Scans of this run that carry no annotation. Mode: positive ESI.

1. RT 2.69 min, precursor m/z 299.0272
#1 299.0288 0.799
#2 265.1988 0.109
#3 232.9586 0.092
#4 227.1038 0.088
#5 184.0055 1.000
#6 148.0455 0.194
#7 124.1244 0.116
#8 120.0462 0.292
#9 116.0263 0.323
#10 108.0465 0.105

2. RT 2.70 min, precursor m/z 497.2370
#1 497.2350 0.637
#2 495.2416 1.000

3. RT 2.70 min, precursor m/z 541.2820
#1 541.2825 0.661
#2 539.2660 0.508
#3 524.2765 0.137
#4 523.2745 0.361
#5 498.2270 0.224
#6 497.2266 1.000
#7 481.2668 0.197
#8 409.1689 0.113
#9 277.1019 0.161
#10 233.0711 0.313

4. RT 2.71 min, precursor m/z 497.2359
#1 497.2355 1.000
#2 495.2409 0.875

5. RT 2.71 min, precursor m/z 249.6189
#1 233.0692 0.711
#2 227.1047 1.000
#3 207.0531 0.349
#4 205.0916 0.159
#5 196.0856 0.105
#6 189.0440 0.333
#7 183.0771 0.544
#8 163.0307 0.094
#9 161.0638 0.316
#10 145.0181 0.381

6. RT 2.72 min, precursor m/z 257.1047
#1 257.1055 1.000
#2 249.0375 0.135
#3 241.1618 0.077
#4 215.0882 0.079
#5 207.0555 0.084
#6 206.0923 0.079
#7 204.0714 0.154
#8 182.0622 0.274
#9 160.0444 0.209
#10 138.0302 0.204

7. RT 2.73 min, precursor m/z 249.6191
#1 233.0718 0.646
#2 227.1044 1.000
#3 207.0544 0.393
#4 205.0901 0.231
#5 196.0848 0.217
#6 189.0448 0.437
#7 183.0785 0.627
#8 161.0641 0.387
#9 145.0175 0.674
#10 139.0522 0.153

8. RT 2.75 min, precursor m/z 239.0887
#1 239.0868 1.000
#2 225.8917 0.049
#3 223.9526 0.096
#4 197.9441 0.073
#5 179.0722 0.047
#6 162.9267 0.061
#7 151.9153 0.076
#8 133.0886 0.093
#9 112.9944 0.061

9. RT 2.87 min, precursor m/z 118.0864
#1 118.0869 1.000
#2 118.0588 0.103
#3 117.9606 0.044
#4 117.0709 0.069
#5 116.9696 0.047

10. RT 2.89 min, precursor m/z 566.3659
#1 566.3661 0.066
#2 564.3596 1.000
#3 549.3432 0.039
#4 548.3365 0.170
#5 547.3322 0.779
#6 221.1386 0.049
#7 177.1124 0.157
#8 133.0858 0.397
#9 89.0599 0.413

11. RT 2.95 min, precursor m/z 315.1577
#1 315.1573 1.000
#2 293.1422 0.099
#3 277.0934 0.071
#4 249.1161 0.030
#5 233.0714 0.102
#6 218.1014 0.039
#7 207.0555 0.055
#8 196.0891 0.031
#9 189.0433 0.069
#10 163.0328 0.036

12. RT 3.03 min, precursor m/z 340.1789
#1 340.1794 1.000
#2 338.1736 0.045
#3 337.6718 0.030
#4 337.0463 0.008
#5 251.0793 0.013
#6 228.0782 0.008
#7 177.1149 0.009
#8 125.9982 0.008
#9 120.0461 0.008
#10 89.0612 0.013

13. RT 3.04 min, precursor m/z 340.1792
#1 340.1787 1.000
#2 338.1734 0.033
#3 337.6745 0.014
#4 329.7038 0.009
#5 316.1629 0.012
#6 188.1015 0.009
#7 166.0901 0.008
#8 145.0180 0.009
#9 144.0794 0.012
#10 89.0595 0.014

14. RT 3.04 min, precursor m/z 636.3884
#1 636.3892 0.363
#2 591.3679 0.089
#3 309.1916 0.102
#4 265.1632 0.149
#5 221.1410 0.193
#6 177.1124 0.580
#7 133.0857 1.000
#8 90.0633 0.086
#9 89.0597 0.854
#10 87.0451 0.106

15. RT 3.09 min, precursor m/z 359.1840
#1 359.1825 1.000
#2 233.0706 0.069
#3 210.1201 0.117
#4 189.0452 0.069
#5 188.1041 0.103
#6 177.1141 0.152
#7 166.0909 0.209
#8 144.0768 0.075
#9 133.0868 0.267
#10 89.0598 0.404

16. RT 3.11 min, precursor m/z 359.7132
#1 351.2028 0.528
#2 337.1738 0.265
#3 233.0705 0.271
#4 210.1152 0.391
#5 188.1036 0.554
#6 177.1113 0.408
#7 166.0882 0.580
#8 144.0790 0.790
#9 133.0857 0.484
#10 89.0608 1.000

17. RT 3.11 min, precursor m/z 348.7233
#1 347.1776 0.148
#2 221.1395 0.215
#3 199.1274 0.167
#4 177.1117 0.576
#5 166.0895 0.230
#6 155.0988 0.134
#7 133.0876 0.514
#8 124.0789 0.174
#9 103.0419 0.141
#10 89.0595 1.000

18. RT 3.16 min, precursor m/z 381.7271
#1 373.7152 0.240
#2 373.2177 0.379
#3 232.1269 0.225
#4 210.1172 0.515
#5 188.1058 0.406
#6 177.1136 0.581
#7 166.0919 0.544
#8 144.0789 0.733
#9 133.0852 1.000
#10 89.0597 0.918

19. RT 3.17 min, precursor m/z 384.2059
#1 384.2062 1.000
#2 382.1985 0.057
#3 381.6956 0.093
#4 210.1156 0.032
#5 188.1064 0.038
#6 177.1145 0.024
#7 166.0891 0.035
#8 144.0787 0.024
#9 133.0858 0.068
#10 89.0587 0.108

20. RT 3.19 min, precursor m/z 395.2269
#1 221.1395 0.254
#2 210.1176 0.114
#3 188.1060 0.425
#4 177.1130 0.575
#5 175.0969 0.091
#6 166.0912 0.382
#7 144.0782 0.256
#8 133.0871 1.000
#9 131.0895 0.085
#10 89.0599 0.618

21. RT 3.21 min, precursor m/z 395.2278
#1 221.1348 0.245
#2 210.1175 0.165
#3 199.1279 0.216
#4 188.1028 0.399
#5 177.1141 0.358
#6 166.0898 0.373
#7 144.0779 0.575
#8 133.0854 0.546
#9 89.0602 1.000
#10 80.0557 0.157

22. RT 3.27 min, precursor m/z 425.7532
#1 417.2443 0.594
#2 254.1390 0.506
#3 232.1352 0.478
#4 210.1137 0.402
#5 188.1011 0.638
#6 177.1138 0.729
#7 166.0920 0.574
#8 146.0932 0.319
#9 133.0878 0.697
#10 89.0604 1.000

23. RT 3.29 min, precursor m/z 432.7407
#1 424.2334 0.812
#2 262.1111 0.565
#3 234.0777 0.594
#4 217.1060 0.971
#5 173.0870 0.652
#6 166.0876 0.551
#7 159.0475 0.971
#8 133.0854 0.870
#9 124.0793 0.551
#10 89.0588 1.000

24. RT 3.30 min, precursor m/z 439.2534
#1 254.1447 0.171
#2 221.1402 0.139
#3 210.1193 0.227
#4 199.1292 0.149
#5 188.1064 0.261
#6 177.1132 0.355
#7 166.0901 0.590
#8 144.0769 0.159
#9 133.0866 1.000
#10 89.0610 0.886

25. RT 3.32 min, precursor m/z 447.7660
#1 439.7520 0.255
#2 439.2556 0.745
#3 254.1440 0.335
#4 243.1513 0.295
#5 232.1289 0.298
#6 210.1172 0.553
#7 177.1126 0.624
#8 166.0948 0.258
#9 133.0854 0.839
#10 89.0594 1.000

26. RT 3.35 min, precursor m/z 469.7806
#1 461.7634 0.472
#2 461.2682 0.734
#3 254.1436 0.327
#4 210.1201 0.407
#5 188.1024 1.000
#6 177.1127 0.371
#7 166.0913 0.603
#8 144.0767 0.317
#9 133.0858 0.721
#10 89.0592 0.804

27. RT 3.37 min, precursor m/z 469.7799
#1 461.7696 0.655
#2 461.2737 0.568
#3 232.1455 0.227
#4 210.1164 0.572
#5 188.1045 0.520
#6 177.1141 0.533
#7 144.0765 0.266
#8 134.0897 0.328
#9 133.0823 1.000
#10 89.0596 0.904

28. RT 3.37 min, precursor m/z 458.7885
#1 457.2403 0.192
#2 221.1381 0.185
#3 177.1112 0.241
#4 166.0920 0.330
#5 155.1020 0.146
#6 144.0738 0.155
#7 134.0878 0.124
#8 133.0856 0.712
#9 102.0671 0.145
#10 89.0596 1.000

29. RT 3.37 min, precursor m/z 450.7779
#1 221.1400 0.238
#2 199.1252 0.314
#3 177.1124 0.271
#4 155.0997 0.263
#5 146.0935 0.173
#6 134.0870 0.158
#7 133.0858 1.000
#8 102.0673 0.232
#9 89.0601 0.773
#10 80.0554 0.114

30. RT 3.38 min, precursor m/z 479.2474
#1 479.2470 1.000
#2 477.2360 0.076
#3 476.7426 0.158
#4 439.2490 0.080
#5 430.9094 0.073
#6 277.0993 0.076
#7 232.1294 0.087
#8 177.1059 0.192
#9 133.0854 0.357
#10 89.0607 0.393

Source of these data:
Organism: Homo sapiens
Mass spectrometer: maXis
Study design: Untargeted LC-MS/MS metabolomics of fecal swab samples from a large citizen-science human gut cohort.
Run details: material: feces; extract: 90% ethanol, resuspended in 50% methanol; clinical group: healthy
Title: AmericanGut3K dataset
